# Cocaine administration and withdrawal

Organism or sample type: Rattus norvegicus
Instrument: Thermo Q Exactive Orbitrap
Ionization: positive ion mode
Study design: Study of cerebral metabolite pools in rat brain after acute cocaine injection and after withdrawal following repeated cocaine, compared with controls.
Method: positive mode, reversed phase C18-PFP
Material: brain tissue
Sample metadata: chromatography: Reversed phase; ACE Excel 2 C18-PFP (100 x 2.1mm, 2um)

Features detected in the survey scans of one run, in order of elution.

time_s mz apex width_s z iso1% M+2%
61 166.1 2.8e4 5 - - -
61 104.2 7.2e4 3 - - -
61 838.2 3.0e4 3 1 30 -
61 149.1 2.8e4 20 - - -
62 245.1 4.9e4 2 - - -
62 164.1 4.7e4 6 - - -
62 180.1 4.3e4 7 - - -
62 143.2 2.9e4 9 - - -
62 856.3 3.6e4 4 1 82 -
62 183.1 3.0e4 8 - - -
63 810.9 7.3e4 4 1 33 -
63 845.3 6.3e4 4 - - -
63 182.0 5.1e4 6 - - -
64 252.2 7.6e4 2 1 19 -
64 324.1 4.4e4 2 1 33 -
64 261.9 4.0e4 2 - - -
64 246.2 3.8e4 2 - - -
64 230.0 3.2e4 2 - - -
64 665.1 2.7e4 1 - - -
64 338.8 1.0e5 2 1 15 -
64 192.2 4.8e4 2 - - -
65 331.9 3.4e4 2 - - -
65 352.9 1.1e5 1 1 23 -
65 996.5 8.3e4 2 1 56 -
65 187.0 5.3e4 13 - - -
65 839.1 4.3e4 4 - - -
65 843.6 4.3e4 2 - - -
65 935.9 3.0e4 3 - - -
65 520.7 3.0e4 2 - - -
65 840.3 9.8e4 2 - - -
65 925.2 4.2e4 3 - - -
65 838.4 4.0e4 3 1 76 -
65 933.1 3.4e4 1 1 68 -
66 924.5 5.3e4 2 1 55 -
66 981.1 5.1e4 1 - - -
66 932.2 3.2e4 1 - - -
66 823.7 3.1e4 2 1 83 -
66 327.2 3.0e4 1 - - -
66 656.4 9.9e4 2 - - -
66 327.8 6.6e4 2 1 14 -
66 304.1 6.6e4 2 - - -
66 136.2 4.7e4 2 - - -
66 939.1 3.3e4 3 1 54 -
66 244.7 2.9e4 1 - - -
67 349.9 1.1e5 1 1 19 14
67 107.2 7.1e4 2 - - -
67 992.9 5.6e4 7 1 41 -
67 212.9 5.4e4 2 - - -
67 487.8 5.1e4 2 - - -
67 655.5 4.9e4 3 - - -
67 395.0 4.5e4 2 - - -
67 320.9 4.5e4 2 1 17 17
67 365.1 3.2e4 3 - - -
67 365.8 8.6e4 2 1 21 8
67 196.1 7.6e4 2 - - -
67 869.9 4.3e4 3 - - -
67 301.8 4.2e4 1 1 25 -
67 372.8 4.0e4 2 1 30 -
67 945.6 3.9e4 1 - - -
67 700.4 3.8e4 1 - - -
67 922.5 3.8e4 1 - - -
67 930.5 2.7e4 2 - - -
67 533.8 9.1e4 2 1 52 -
67 300.2 3.5e4 2 - - -
67 920.7 2.8e4 2 - - -
68 261.1 6.3e4 2 - - -
68 345.8 5.8e4 2 1 38 -
68 262.2 3.9e4 3 - - -
68 286.1 3.2e4 2 - - -
68 316.9 2.8e4 2 1 29 -
68 289.1 2.6e4 2 - - -
68 990.2 1.1e5 2 - - -
68 250.1 8.4e4 2 1 23 -
68 258.2 7.1e4 2 1 19 -
68 344.2 5.6e4 2 - - -
68 215.1 3.8e4 2 - - -
68 415.8 3.5e4 2 - - -
69 360.1 4.6e4 2 1 37 -
69 247.2 3.5e4 3 - - -
69 228.2 3.0e4 2 - - -
69 105.1 6.5e4 7 - - -
69 113.2 4.2e4 4 - - -
69 88.2 5.8e4 3 - - -
70 80.3 9.0e4 5 - - -
70 182.0 4.2e4 7 - - -
70 164.1 3.5e4 8 - - -
71 336.4 3.1e4 3 - - -
71 224.1 5.4e4 8 - - -
71 143.2 2.8e4 20 - - -
72 167.1 4.2e4 12 - - -
72 209.1 2.9e4 7 - - -
72 286.4 8.4e4 2 1 11 -
72 594.3 2.9e4 4 1 32 -
73 577.0 3.6e4 4 - - -
73 649.5 3.5e4 5 - - -
73 675.2 1.1e5 2 - - -
73 324.0 3.9e4 4 - - -
73 684.5 3.4e4 3 1 69 28
73 238.1 3.2e4 3 - - -
73 235.9 3.2e4 4 - - -
